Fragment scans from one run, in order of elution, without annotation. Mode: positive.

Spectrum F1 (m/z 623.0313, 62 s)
289.9421 5
290.9258 4
291.9376 5
331.9525 12
333.9474 5
349.9645 4
351.9600 7
353.9558 5
373.9643 5
393.9698 25
395.9670 4
413.9760 16
415.9717 15
455.9865 19
457.9819 7
475.9915 23
477.9886 34
478.9880 6
540.0066 100
541.0072 12
558.0165 30
559.0193 3
623.0322 94

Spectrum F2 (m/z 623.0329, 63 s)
287.9467 4
289.9418 5
290.9254 4
331.9526 9
333.9474 4
351.9583 6
353.9544 4
393.9693 18
395.9672 4
413.9767 12
415.9699 14
455.9856 18
457.9820 6
475.9923 22
477.9881 35
478.9906 5
540.0058 93
541.0085 12
558.0166 30
559.0211 4
623.0318 100

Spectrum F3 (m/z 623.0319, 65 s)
287.9444 4
289.9400 4
291.9370 4
331.9516 10
351.9579 8
353.9545 5
373.9631 5
393.9694 22
395.9637 4
413.9763 12
415.9715 14
455.9865 15
457.9818 6
475.9938 22
477.9888 36
478.9868 4
540.0059 97
541.0079 11
558.0157 32
559.0198 4
623.0312 100

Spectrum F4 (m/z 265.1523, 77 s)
97.0634 4
103.0516 17
107.0451 4
111.0769 4
119.0883 6
120.0781 100
121.0613 5
121.0820 14
123.0776 5
135.0781 7
137.0475 5
147.0760 5
161.0922 4
165.0511 8
166.0513 4
171.0701 4
179.0269 5
185.0895 4
191.0494 6
192.1142 4
205.0366 6
208.0284 4
209.1005 5
218.1146 5
220.0899 5
220.1277 5
230.0773 4
263.1514 4

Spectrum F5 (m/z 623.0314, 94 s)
269.9359 4
289.9420 7
291.9380 4
331.9534 13
351.9597 9
353.9542 4
393.9701 20
413.9769 15
415.9723 14
455.9879 19
457.9842 6
475.9952 22
477.9904 37
478.9868 4
540.0073 100
541.0080 10
558.0181 33
559.0217 4
623.0332 100

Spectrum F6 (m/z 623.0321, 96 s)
125.9881 3
269.9339 4
287.9460 4
289.9423 7
290.9251 4
291.9384 4
329.9578 4
331.9532 11
333.9485 4
351.9597 9
353.9554 5
373.9613 4
393.9695 20
395.9676 4
413.9765 15
415.9715 14
455.9874 16
457.9814 7
475.9924 22
477.9882 38
478.9897 5
540.0058 100
541.0091 12
558.0159 30
559.0220 4
623.0320 91

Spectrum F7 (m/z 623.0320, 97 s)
269.9341 4
287.9462 5
289.9416 7
290.9259 4
291.9361 4
311.9462 5
329.9597 4
331.9520 12
333.9471 5
351.9586 9
352.9461 4
353.9536 6
373.9630 4
391.9741 4
393.9696 22
395.9636 5
413.9759 16
415.9716 15
455.9864 20
457.9833 8
475.9930 23
477.9877 40
478.9878 5
540.0052 100
541.0068 12
558.0151 35
559.0182 4
623.0310 93

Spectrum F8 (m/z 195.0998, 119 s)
95.0839 9
103.0521 17
105.0683 27
107.0433 16
109.0642 10
110.0305 7
118.0743 7
121.0245 8
121.0673 12
121.0955 6
133.0148 7
133.0979 9
135.0408 16
135.0764 10
136.0139 19
137.0943 11
138.0143 7
138.0975 7
148.1115 7
149.0251 6
150.0593 6
151.0398 11
163.0952 8
176.0289 6
178.1174 6
179.0316 100
180.0288 6
183.0250 5

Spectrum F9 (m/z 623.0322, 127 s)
269.9358 4
287.9467 5
289.9415 8
290.9264 4
291.9376 5
329.9558 5
331.9527 14
333.9478 5
351.9591 9
352.9424 4
353.9554 5
373.9631 5
393.9695 22
395.9663 5
413.9756 14
415.9716 15
455.9864 21
457.9817 8
475.9934 24
477.9890 44
478.9890 4
540.0054 100
541.0081 11
558.0164 34
559.0200 5
623.0322 92

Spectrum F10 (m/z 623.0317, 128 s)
267.9384 4
269.9365 5
287.9466 5
289.9428 7
290.9268 4
291.9384 5
329.9587 5
331.9538 13
351.9610 8
352.9466 3
353.9553 5
373.9652 4
393.9699 23
395.9664 4
413.9770 16
415.9736 12
455.9871 18
457.9840 6
475.9949 22
477.9890 40
478.9886 4
540.0065 100
541.0094 13
558.0175 35
623.0314 95

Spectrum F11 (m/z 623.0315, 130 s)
269.9351 4
287.9459 4
289.9414 6
290.9262 5
329.9560 4
331.9531 11
333.9451 4
351.9590 8
352.9442 4
353.9540 5
373.9622 4
393.9690 23
395.9655 4
413.9763 14
415.9712 15
455.9859 21
457.9821 6
475.9919 23
477.9885 39
478.9871 5
540.0047 100
541.0068 11
558.0154 36
623.0303 98

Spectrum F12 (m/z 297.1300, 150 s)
95.0831 14
105.0699 13
107.0814 17
119.0807 11
121.0621 14
123.0774 15
125.0567 18
131.0827 11
133.0640 14
133.0950 11
137.0576 10
147.0766 16
149.0947 17
161.0652 11
163.0723 13
165.0896 18
166.0847 11
177.0883 17
183.1005 13
191.1048 12
193.0826 20
205.1154 13
225.0430 12
257.2488 15
279.1167 33
281.1341 22
295.1096 24
297.1282 100

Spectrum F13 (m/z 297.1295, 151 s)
95.0827 12
110.0681 20
111.0444 12
120.0803 15
121.0638 13
123.0809 12
135.0772 25
136.0759 15
149.0935 18
151.0749 11
156.0764 18
157.0973 15
159.0804 16
159.1207 16
161.0964 15
164.0686 14
175.0753 17
179.0695 11
185.1288 10
188.0654 11
199.1061 14
219.0820 10
219.1023 14
237.1494 11
249.1139 11
279.1211 12
295.1119 14
297.1306 100

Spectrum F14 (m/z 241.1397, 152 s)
105.0672 7
107.0821 14
109.0613 16
111.0782 8
117.0662 9
119.0553 10
119.0814 12
121.0621 16
121.0982 9
133.0970 21
135.0810 11
141.0522 10
145.0984 8
147.0774 15
151.0745 11
152.1039 8
159.1128 7
161.0909 12
163.0743 7
165.0870 10
169.0730 13
177.0872 19
179.0691 12
195.0938 13
195.1503 8
196.1668 20
207.0626 9
241.1375 100

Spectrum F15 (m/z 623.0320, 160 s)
269.9355 4
287.9473 4
289.9416 6
290.9265 5
291.9384 4
311.9449 3
329.9572 5
331.9529 13
333.9477 3
351.9582 10
353.9536 5
373.9638 4
393.9697 27
395.9675 4
413.9755 16
415.9724 16
455.9857 21
457.9830 7
475.9938 21
477.9899 39
478.9864 4
540.0057 100
541.0085 11
558.0170 37
559.0195 4
623.0328 92

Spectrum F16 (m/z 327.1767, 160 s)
95.0466 2
111.0767 2
123.0772 2
126.0581 2
135.0741 2
137.0578 1
145.0638 2
163.0744 2
165.0882 2
169.1300 2
175.0867 2
183.1118 1
185.1619 5
191.0798 7
195.0967 1
203.1035 2
209.0892 2
215.1051 2
215.1349 3
230.0513 2
247.1288 2
267.1183 2
267.1916 2
280.1880 2
307.1498 4
325.1231 3
325.1617 16
327.1751 100

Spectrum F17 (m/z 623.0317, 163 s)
269.9349 4
287.9479 5
289.9415 6
290.9247 4
291.9364 5
329.9553 4
331.9526 11
351.9579 9
353.9530 4
373.9616 5
393.9695 23
395.9635 4
413.9752 15
415.9712 14
455.9854 18
457.9816 6
475.9935 22
477.9882 39
478.9825 4
540.0058 98
541.0106 11
558.0166 33
559.0189 4
623.0320 100

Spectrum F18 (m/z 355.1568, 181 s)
107.0829 18
119.0799 16
133.0996 25
134.0568 22
135.0776 25
145.0988 17
147.0780 28
148.0763 13
149.0572 13
149.0939 32
150.0538 18
153.0392 16
163.0731 18
177.0913 13
178.0497 37
179.0697 18
181.0491 22
181.0893 22
183.1150 15
189.0877 13
191.1027 16
195.0942 15
196.0588 72
208.0959 100
335.1523 20
337.1614 21
353.1526 53
353.1901 47

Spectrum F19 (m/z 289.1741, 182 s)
105.0677 55
107.0831 24
109.0983 19
119.0834 32
121.0994 25
125.0935 34
131.0823 22
133.0987 36
135.0784 18
137.0928 12
147.1137 14
149.0946 30
150.1242 15
151.1089 18
161.0943 19
168.1358 38
171.1145 14
173.0936 12
175.1114 15
178.1205 26
179.1075 13
193.1189 34
196.1325 100
210.1459 18
211.1310 40
214.1446 16
254.0420 24
289.1718 27

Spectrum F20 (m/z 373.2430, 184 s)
109.0641 15
111.0755 8
119.0819 9
120.0783 16
127.0774 9
129.0643 9
135.0786 11
138.0901 20
146.1147 22
147.0798 9
155.1157 12
161.0956 16
173.0898 12
175.1084 9
181.0849 12
182.1251 91
183.1109 100
184.1135 11
191.1049 12
195.1021 13
197.1252 14
200.1394 27
203.1037 9
210.1186 11
211.1023 10
215.1386 23
243.1345 14
371.1978 22

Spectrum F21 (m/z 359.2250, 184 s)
105.0659 39
107.0823 45
119.0821 55
127.0818 39
133.1032 45
135.0769 52
137.0921 41
141.0983 100
143.0796 42
149.0920 75
159.1141 44
163.1071 53
166.0832 43
169.0919 83
175.1118 47
179.1024 50
181.0797 59
183.1113 43
185.0937 60
186.1204 76
189.0868 73
195.1015 43
201.1231 96
205.1187 95
226.1070 52
295.2180 40
305.1708 41
357.1889 81

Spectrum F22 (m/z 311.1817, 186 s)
103.0518 2
107.0830 4
109.0996 2
113.0335 2
119.0826 3
120.0788 29
123.0782 3
125.0580 3
137.0932 2
147.0782 4
165.0899 3
171.1150 2
179.1035 3
182.0042 3
185.1355 3
187.1093 3
189.0879 2
191.1060 2
200.0161 3
201.1245 3
207.1332 3
221.1226 2
246.1108 5
293.1360 6
295.1630 4
309.1267 3
309.1694 7
311.1817 100

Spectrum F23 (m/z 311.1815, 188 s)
105.0657 5
107.0838 4
109.0630 4
117.0691 5
120.0798 5
123.0780 8
131.0833 4
135.0784 5
145.0976 5
147.0766 4
153.0900 5
161.0947 6
163.0737 4
165.0880 4
169.1034 4
175.1110 3
179.1062 5
187.1075 6
189.0886 6
189.1265 6
207.1334 8
231.1349 5
247.1299 4
249.1522 3
264.1888 4
293.1319 4
309.1653 9
311.1807 100

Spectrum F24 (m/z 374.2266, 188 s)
102.0522 10
109.0608 9
111.0804 9
119.0837 14
120.0792 9
133.0988 11
135.0782 9
138.0924 14
146.1147 46
156.0982 25
158.1149 9
161.0939 11
175.1092 10
179.1026 10
183.1100 83
187.0701 10
201.1210 100
202.1248 11
203.1063 10
211.1055 17
215.1404 17
229.0939 8
229.1197 13
243.0851 9
244.0953 29
249.1470 10
256.1600 9
263.1339 16

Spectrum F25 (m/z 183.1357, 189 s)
95.0824 12
105.0686 17
107.0824 2
109.0621 2
110.0649 2
119.0829 7
121.0984 25
122.1063 4
123.1144 100
124.1176 16
125.0690 2
147.1147 6
155.0368 2
165.1241 4

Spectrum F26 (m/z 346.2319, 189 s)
107.0829 10
110.0944 7
125.0579 14
128.1034 17
129.1002 9
135.0786 14
136.0611 9
139.0724 7
139.1086 9
145.1001 9
146.1138 15
149.0947 8
151.0743 8
157.0946 10
159.1120 7
163.0727 9
165.0879 9
173.1259 100
174.1283 11
177.0877 10
185.1277 9
189.0872 7
191.1055 7
195.0961 7
201.1200 7
209.1156 11
249.1478 7
267.1650 12

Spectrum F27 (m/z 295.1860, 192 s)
105.0704 8
109.0601 7
111.0798 11
119.0821 7
120.0824 9
131.0852 6
133.0986 6
135.0791 7
136.0638 7
138.0887 7
143.0836 7
145.1020 11
147.1131 10
149.0946 10
155.0783 7
157.0973 7
159.0779 6
159.1140 7
162.0636 8
163.1115 9
178.1218 9
191.1049 9
193.0844 7
201.0888 10
214.0842 6
219.0921 6
293.1741 6
295.1878 100

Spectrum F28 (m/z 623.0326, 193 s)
125.9886 4
269.9351 4
287.9443 4
289.9413 7
290.9241 4
291.9358 4
329.9576 5
331.9523 12
333.9454 3
351.9575 9
352.9422 4
353.9527 5
373.9612 4
393.9673 25
395.9653 4
413.9747 15
415.9709 13
455.9864 19
457.9824 7
475.9904 21
477.9855 39
478.9859 5
540.0040 100
541.0088 10
558.0137 33
559.0188 5
623.0292 97

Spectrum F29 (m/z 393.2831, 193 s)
105.0629 16
107.0828 32
109.0982 24
120.0781 52
121.0983 33
123.1116 19
133.0999 40
135.1133 16
143.0828 16
147.1145 32
149.0935 19
149.1302 23
159.1146 19
161.0944 21
161.1299 31
167.1040 16
169.0940 19
187.1077 18
187.1445 20
201.1188 16
203.1761 17
204.1006 25
211.1496 15
221.1266 16
222.1110 100
235.1026 25
377.1578 15
391.1740 17

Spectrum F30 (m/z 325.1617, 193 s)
109.0615 11
109.0981 10
120.0815 8
121.0977 10
125.0922 9
133.0615 14
133.0974 11
135.0768 12
137.0922 15
145.0994 15
149.0948 10
153.0891 8
159.1140 9
161.0927 12
163.1122 9
165.0880 11
167.1030 8
173.0944 9
173.1291 14
177.0867 11
179.1050 8
189.0899 9
263.1300 8
281.1697 10
307.1885 16
323.1441 18
323.1811 11
325.1613 100

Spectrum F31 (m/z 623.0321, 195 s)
245.9345 4
287.9474 4
289.9427 7
290.0649 5
290.9261 4
325.1980 5
331.9530 12
333.9467 4
351.9600 7
353.9544 5
373.9643 4
393.9697 20
395.9651 5
413.9765 15
415.9705 14
455.9856 19
457.9834 7
475.9927 23
477.9888 37
478.9897 4
540.0052 98
541.0085 11
558.0164 32
559.0175 4
623.0320 100

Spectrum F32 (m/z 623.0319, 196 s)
269.9340 4
289.9411 7
290.0647 17
290.9276 4
291.0681 4
291.9369 4
309.9499 4
311.9466 4
329.9580 5
331.9521 10
333.9466 4
351.9584 7
353.9543 4
393.9684 21
395.9653 5
413.9744 15
415.9725 15
416.9574 4
455.9862 19
457.9812 7
475.9921 25
477.9883 42
540.0051 100
541.0086 12
558.0154 34
559.0208 4
623.0312 100

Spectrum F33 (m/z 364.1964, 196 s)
123.0799 4
131.0850 3
133.0998 6
135.0776 6
136.0591 100
137.0444 19
147.1118 4
149.0925 5
157.0746 5
157.0975 3
159.1130 4
161.0937 6
163.1063 4
165.0875 3
173.1340 3
175.1067 4
181.1192 3
185.0708 5
191.0794 5
193.1199 9
211.1325 6
267.1730 3
291.1600 4
305.1723 4
307.1288 3
309.1647 4
362.1554 4
364.1939 14

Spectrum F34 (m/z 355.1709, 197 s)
121.0613 2
121.0988 2
133.0983 2
149.0928 2
153.0860 2
159.0779 2
161.0946 1
166.0474 11
173.0947 2
175.1117 2
178.0916 2
180.0622 3
189.0872 2
193.1219 2
195.0998 2
203.0493 7
204.1006 2
215.1050 2
222.1094 31
223.1137 5
227.1508 2
271.1366 2
303.1577 2
335.1461 2
337.1597 2
353.1568 6
353.1906 7
355.1700 100

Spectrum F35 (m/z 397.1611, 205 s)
95.0843 3
107.0849 3
119.0826 3
123.0792 3
131.0835 3
133.0984 3
135.0772 3
145.0597 3
145.0974 6
147.0797 3
147.1146 6
149.0931 2
163.0690 3
166.0477 27
173.0920 5
173.1324 3
178.1198 3
180.0616 9
213.1189 3
222.1108 100
223.1120 12
247.1335 3
281.1512 3
289.1869 2
333.1607 4
379.1723 3
379.1979 4
395.2009 14

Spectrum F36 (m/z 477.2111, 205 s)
137.0572 100
151.0727 56
161.0575 15
163.0726 24
175.0735 52
177.0527 9
177.0884 16
189.0876 41
191.0670 12
195.1000 49
203.0703 11
217.0858 9
219.0986 12
221.0949 9
227.1037 12
253.1182 14
255.0966 17
281.1164 10
285.1095 20
287.1252 27
305.1176 12
309.1090 10
311.1248 14
313.1412 13
317.1151 9
323.1228 10
335.1287 11
367.1500 18

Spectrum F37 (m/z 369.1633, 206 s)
133.0982 4
135.0782 2
143.0844 3
145.0977 4
147.0795 2
149.0936 3
159.1142 5
166.0474 32
167.0536 3
173.0938 3
173.1314 3
175.0732 2
177.0882 3
179.1043 3
180.0637 14
183.1133 3
189.1254 3
201.1250 3
204.1004 18
205.1193 5
209.1166 5
215.1074 2
222.1107 100
223.1147 18
349.1608 3
351.1795 3
367.1707 12
367.2080 6

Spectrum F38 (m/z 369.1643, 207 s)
107.0818 6
109.0607 9
121.0978 5
125.0575 7
133.0992 8
135.0761 7
136.0588 5
139.0730 5
143.0828 5
149.0955 5
159.1136 6
161.0916 4
161.1284 5
163.1080 7
166.0474 53
180.0622 21
189.1260 6
191.1396 6
204.0983 11
211.1443 5
222.1113 100
223.1116 15
231.1348 5
257.1536 5
275.1560 5
349.1588 7
367.1753 15
367.2047 20

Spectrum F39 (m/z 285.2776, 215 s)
95.0794 57
99.0020 41
105.0671 84
120.0373 43
121.0263 37
121.0601 44
121.1013 39
123.1129 52
131.0850 44
133.0984 50
135.0753 40
145.1012 82
147.0786 37
147.1148 100
159.1116 84
163.1107 43
171.1164 55
173.1311 38
185.0703 39
185.0950 39
186.1416 43
191.1072 48
193.1207 76
203.1430 49
239.0894 41
240.2287 49
249.1450 44
283.0724 81

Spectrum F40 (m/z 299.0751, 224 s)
95.0816 9
107.0837 6
109.0972 8
119.0795 8
121.0976 14
123.0407 5
133.0955 8
135.0782 8
135.1116 6
137.0597 6
139.0715 6
142.0767 5
143.0827 10
147.1143 13
149.0973 5
149.1309 6
153.0158 100
159.1157 6
161.0953 8
169.1002 13
191.1417 8
194.1550 6
201.1285 7
203.1390 8
207.1102 7
226.0787 5
239.1242 6
247.1260 7

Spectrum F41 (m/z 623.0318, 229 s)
287.9438 4
289.9406 6
290.9255 3
331.9528 11
351.9587 6
353.9526 4
373.9626 4
393.9682 19
395.9646 4
413.9754 14
415.9717 15
455.9862 19
457.9813 6
475.9934 20
477.9885 38
478.9873 4
540.0054 92
541.0068 11
558.0158 31
559.0188 4
623.0313 100

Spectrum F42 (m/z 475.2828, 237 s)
107.0838 60
123.1133 57
133.1004 98
135.0783 76
137.0917 73
145.0998 57
159.1133 100
161.1296 55
171.1107 79
173.0936 70
173.1306 71
175.1130 78
175.1466 79
183.1133 69
185.1307 90
187.1100 78
199.1103 66
201.1224 85
203.1033 75
223.1455 63
227.1396 65
239.1383 57
251.1433 55
275.1100 81
283.1684 71
299.1596 57
457.2606 63
473.2510 59

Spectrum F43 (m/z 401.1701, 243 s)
134.0580 4
152.0326 6
160.0387 3
164.0326 2
212.1042 4
238.0845 14
239.0880 3
256.0951 100
257.0983 11
337.2694 4
338.2749 2
399.2674 3

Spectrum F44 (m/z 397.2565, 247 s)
95.0832 9
112.0734 11
133.0981 16
135.0756 12
135.1149 10
137.0557 9
147.1135 9
151.0716 10
157.0979 10
163.1107 13
171.1146 9
175.1472 13
185.0935 10
185.1298 14
187.1476 12
192.0967 8
208.0945 32
209.1218 10
215.1463 9
225.1306 10
335.2529 100
336.2601 22
337.2695 11
377.2343 15
379.2451 8
395.1972 10
395.2402 52
397.2541 73

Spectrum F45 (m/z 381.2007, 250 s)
136.0361 2
154.0474 2
166.0484 27
180.0635 8
204.0990 7
222.1103 100
223.1145 11

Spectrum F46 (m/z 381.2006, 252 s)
166.0479 35
167.0495 3
180.0627 18
181.0677 2
204.0989 9
222.1099 100
223.1135 12
379.2434 2

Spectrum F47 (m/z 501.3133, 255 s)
107.0827 21
109.0977 16
131.0830 16
133.0988 27
135.0777 21
145.0978 21
147.1130 20
159.1165 22
161.1265 20
163.1096 16
173.0934 15
173.1277 21
175.1046 17
187.1088 15
187.1467 20
191.1385 24
199.1091 16
201.1237 16
203.1066 20
208.0931 26
213.1264 16
215.1397 16
221.1219 14
243.1364 21
253.1553 17
483.3040 32
499.2999 15
501.3147 100

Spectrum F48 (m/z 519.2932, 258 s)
109.0985 28
119.0836 22
121.0978 29
125.0931 32
133.0985 24
135.0806 19
137.1298 19
145.0987 36
147.0746 19
147.1151 30
149.0949 27
149.1294 25
159.1137 19
161.0936 23
161.1302 23
173.0929 26
173.1293 25
175.1483 18
185.1293 19
187.1079 18
189.1275 18
197.1287 22
201.1254 18
203.1405 21
223.1374 19
293.1760 20
517.2883 35
519.2899 100

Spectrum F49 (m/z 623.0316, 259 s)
125.9900 5
204.9737 4
245.9361 4
269.9357 5
274.9313 4
287.9456 5
289.9419 8
290.9248 5
291.9379 5
329.9565 5
331.9531 13
351.9587 9
353.9536 5
373.9648 6
393.9690 26
395.9662 5
411.9822 3
413.9767 17
415.9709 14
455.9859 21
457.9838 8
475.9935 25
477.9885 43
478.9908 5
540.0062 100
541.0091 11
558.0158 34
623.0312 95

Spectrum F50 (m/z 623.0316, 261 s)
269.9354 4
287.9466 5
289.9437 6
290.9258 4
291.9369 3
329.9584 3
331.9521 13
351.9583 9
352.9429 3
353.9544 5
373.9646 4
393.9703 26
395.9667 5
413.9757 14
415.9721 15
455.9870 21
457.9839 6
475.9928 24
477.9890 39
478.9851 5
540.0068 100
541.0109 12
558.0178 33
559.0187 3
623.0321 94

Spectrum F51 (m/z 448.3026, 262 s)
95.0834 7
107.0842 10
119.0818 6
123.1148 10
125.0913 6
133.0989 13
136.0585 11
137.0948 7
145.0970 11
147.1126 9
161.0900 6
171.1125 6
172.1195 7
173.0934 8
173.1288 11
175.1070 7
187.1100 6
187.1468 10
189.1242 8
197.1302 8
199.1049 6
205.1187 9
217.1201 7
219.1383 8
229.1616 6
291.1602 6
333.1614 7
448.3059 100

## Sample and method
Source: Atta texana
Acquired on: maXis
Extract: dichloromethane-methanol (2:1)
Setting: fungus garden layer A
Material: fungus garden
Method: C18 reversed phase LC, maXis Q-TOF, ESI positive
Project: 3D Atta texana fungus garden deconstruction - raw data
